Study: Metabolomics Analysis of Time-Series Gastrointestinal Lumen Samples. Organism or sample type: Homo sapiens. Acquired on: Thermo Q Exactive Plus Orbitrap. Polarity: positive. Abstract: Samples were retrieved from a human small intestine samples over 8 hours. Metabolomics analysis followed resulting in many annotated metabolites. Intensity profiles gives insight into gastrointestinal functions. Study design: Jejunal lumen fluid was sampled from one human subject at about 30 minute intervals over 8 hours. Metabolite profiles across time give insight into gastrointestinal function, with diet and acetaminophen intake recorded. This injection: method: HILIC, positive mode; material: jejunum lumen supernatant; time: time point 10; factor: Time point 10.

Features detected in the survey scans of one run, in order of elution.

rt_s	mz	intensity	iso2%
250	124.040	3.2e5	-
251	180.102	3.9e5	-
251	347.186	3.7e5	-
251	118.066	2.3e6	-
252	137.071	5.0e5	-
252	86.097	4.3e5	-
252	392.244	3.2e5	-
252	301.119	2.4e6	-
252	358.129	3.7e5	-
252	432.312	3.4e5	-
253	120.081	3.7e5	-
254	252.110	3.5e5	-
254	152.107	8.3e5	-
255	74.097	1.6e6	-
255	239.118	8.0e5	-
256	438.323	3.0e5	-
256	88.112	1.0e6	-
257	77.039	1.6e6	-
257	214.035	6.1e5	-
257	314.233	8.0e5	-
257	392.280	3.2e5	-
258	88.112	1.1e6	-
258	257.114	5.1e5	-
258	287.107	4.3e5	-
259	214.030	4.0e5	-
259	88.112	1.3e6	-
259	164.107	4.7e5	-
260	74.097	1.6e6	-
260	151.097	7.8e5	-
260	242.049	5.5e5	-
261	406.187	1.1e6	-
262	135.102	7.5e5	-
262	340.249	3.8e5	-
262	168.123	3.5e5	-
262	61.040	5.1e5	-
263	412.307	1.8e6	-
265	214.144	4.1e5	-
265	212.104	1.9e6	-
265	230.141	3.1e5	-
266	303.135	6.4e5	-
266	610.433	4.8e5	15
266	236.062	4.6e5	-
266	100.112	3.8e5	-
266	316.249	1.0e6	-
266	410.291	4.2e5	-
267	101.079	6.0e5	-
268	118.066	2.2e6	-
268	328.249	1.6e6	-
268	74.097	1.8e6	-
268	529.368	1.2e6	-
268	506.292	4.6e5	-
268	197.067	4.4e5	-
269	243.134	4.6e5	-
269	255.081	3.8e5	-
270	245.093	1.8e6	-
270	170.060	9.8e5	-
270	80.134	7.3e5	-
270	108.081	3.4e5	-
270	338.233	6.4e5	-
270	214.148	6.3e5	-
271	86.060	3.6e5	-
272	192.102	6.6e5	-
273	283.104	9.2e5	-
273	81.034	8.0e5	-
273	227.067	6.8e5	-
273	750.434	4.2e5	27
273	124.087	4.0e5	-
273	508.375	3.0e5	-
273	314.233	2.5e6	-
273	453.345	1.9e6	-
273	102.128	1.7e6	-
273	484.364	1.6e6	6
273	472.304	1.1e6	-
273	60.045	8.7e5	-
273	760.587	8.0e5	15
273	108.076	4.9e5	-
273	196.097	3.7e5	-
273	758.571	3.2e5	-
273	108.078	3.0e5	-
273	151.062	1.0e6	-
273	899.638	4.3e5	-
275	253.120	3.8e5	14
275	432.347	3.3e5	-
276	539.407	6.7e5	-
277	138.092	1.6e6	-
277	60.045	7.9e5	-
277	529.368	6.5e5	-
277	104.107	6.4e5	-
277	450.323	5.8e5	-
277	184.064	1.9e6	5
278	226.119	1.5e6	-
278	194.118	7.1e5	-
278	496.310	5.4e5	-
278	382.260	4.8e5	-
278	384.275	1.1e6	-
278	214.102	9.7e5	-
278	258.098	3.6e5	-
279	300.218	1.3e6	-
279	356.244	9.3e5	-
279	130.087	7.1e5	-
279	206.103	4.9e5	-
279	61.040	4.7e5	-
279	512.396	3.0e5	-
279	167.092	2.9e5	-
280	102.128	1.8e6	-
280	151.097	6.7e5	-
280	303.171	4.2e5	-
280	251.049	1.7e6	-
280	258.113	4.6e5	-
281	144.983	2.0e6	-
281	69.045	1.4e6	-
281	336.218	2.9e5	-
281	92.037	3.6e5	-
281	111.056	3.2e5	-
282	205.044	1.8e6	-
282	252.117	1.3e6	-
282	413.111	8.7e5	-
282	329.176	6.2e5	-
282	100.112	5.7e5	-
282	142.123	3.4e5	-
282	270.128	2.5e6	3
282	223.054	1.3e6	-
282	208.058	6.3e5	-
282	377.171	6.1e5	-
282	132.068	5.5e5	-
282	214.145	5.4e5	-
282	283.123	3.2e5	-
283	88.112	1.2e6	-
283	345.145	3.2e5	-
283	214.036	4.8e5	-
283	328.119	2.1e6	-
283	102.128	1.9e6	-
283	138.092	1.8e6	-
283	123.100	9.9e5	-
283	118.086	3.3e5	-
284	166.087	1.6e6	-
284	319.101	3.9e5	-
284	145.076	3.9e5	-
284	147.044	3.2e5	-
284	144.982	2.2e6	-
284	550.342	7.1e5	-
284	312.218	6.5e5	-
284	342.177	4.7e5	-
284	496.310	4.4e5	-
285	124.087	4.0e5	-
285	324.192	3.7e5	-
285	227.103	1.1e6	-
285	279.135	5.1e5	-
285	214.150	5.1e5	-
285	333.156	4.8e5	-
285	288.218	3.3e5	-
285	103.956	3.3e5	-
285	217.155	2.9e5	-
286	214.033	6.3e5	-
286	429.106	2.9e5	-
287	93.058	1.3e6	-
287	214.100	8.3e5	-
287	214.147	6.3e5	-
287	94.317	4.5e5	-
287	93.814	4.4e5	-
287	80.050	3.4e5	-
288	150.092	2.4e6	-
288	146.981	9.8e5	-
288	79.042	8.1e5	-
288	78.034	7.2e5	-
288	343.198	3.9e5	-
288	585.272	1.1e6	-
289	116.144	3.6e5	-
289	77.039	1.6e6	-
289	310.202	1.6e6	-
289	347.125	9.2e5	-
289	176.129	5.9e5	-
289	180.102	5.4e5	-
289	274.275	5.2e5	-
289	449.310	3.8e5	-
289	515.316	3.5e5	-
289	257.114	1.8e6	-
289	444.312	9.0e5	-
289	230.118	8.4e5	-
289	497.386	4.6e5	-
289	491.228	3.0e5	-
290	286.275	1.8e6	-
290	472.304	1.5e6	-
290	656.374	6.8e5	-
290	268.264	5.1e5	-
290	178.123	4.8e5	-
290	750.435	3.2e5	-
292	414.448	8.7e5	-
292	881.626	7.0e5	-
292	95.049	7.0e5	-
292	92.058	3.5e5	-
293	77.039	2.2e6	-
293	145.102	1.7e6	-
293	117.070	1.7e6	-
293	201.164	1.5e6	-
293	129.070	1.3e6	-
293	133.101	1.3e6	-
293	121.101	7.8e5	-
293	158.082	4.5e5	-
293	433.154	3.4e5	-
